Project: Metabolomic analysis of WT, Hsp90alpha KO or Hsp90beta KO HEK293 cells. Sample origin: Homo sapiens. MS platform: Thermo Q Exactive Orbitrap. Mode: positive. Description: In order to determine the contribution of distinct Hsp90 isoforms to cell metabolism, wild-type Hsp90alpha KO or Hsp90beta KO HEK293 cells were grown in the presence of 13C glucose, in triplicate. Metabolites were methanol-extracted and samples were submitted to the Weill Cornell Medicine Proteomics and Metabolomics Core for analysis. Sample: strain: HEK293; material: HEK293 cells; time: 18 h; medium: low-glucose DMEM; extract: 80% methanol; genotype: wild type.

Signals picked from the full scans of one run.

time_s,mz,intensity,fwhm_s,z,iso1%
654,184.089,7.2e5,15,-,-
654,80.049,6.9e5,55,-,-
654,184.055,6.9e5,9,-,-
654,367.108,5.8e5,15,-,-
654,166.026,5.4e5,29,-,-
655,102.128,5.1e6,7,-,-
655,125.000,1.5e6,21,-,-
655,110.285,4.9e5,8,-,-
655,641.737,4.7e5,6,-,-
656,367.139,2.1e8,14,1,11
656,550.205,7.4e6,8,1,15
656,733.271,7.5e5,8,-,-
656,98.983,6.8e5,6,-,-
656,122.096,5.4e5,270,-,-
657,184.073,6.9e8,20,1,6
658,86.096,4.1e5,13,-,-
658,91.783,4.1e5,14,-,-
660,184.065,4.6e6,19,-,-
660,184.066,3.6e6,21,-,-
660,185.071,2.5e6,20,1,6
660,98.984,4.5e5,6,-,-
661,102.128,5.5e6,14,-,-
661,674.222,3.8e5,9,-,-
662,428.179,1.2e6,12,1,20
663,339.108,4.7e6,14,1,9
663,156.042,3.1e6,18,-,-
663,492.160,1.5e6,16,-,-
663,245.113,7.5e5,16,-,-
667,308.091,9.4e7,18,1,11
667,491.157,8.3e6,16,-,-
667,98.984,3.8e5,15,-,-
668,179.048,7.3e5,19,-,-
669,615.174,2.9e6,14,1,27
669,84.044,1.2e6,5,-,-
669,131.053,7.7e5,5,-,-
669,798.239,6.7e5,13,1,34
670,102.055,1.9e6,5,-,-
670,233.059,3.8e5,19,-,-
671,148.054,1.0e6,5,-,-
671,125.071,6.6e5,450,-,-
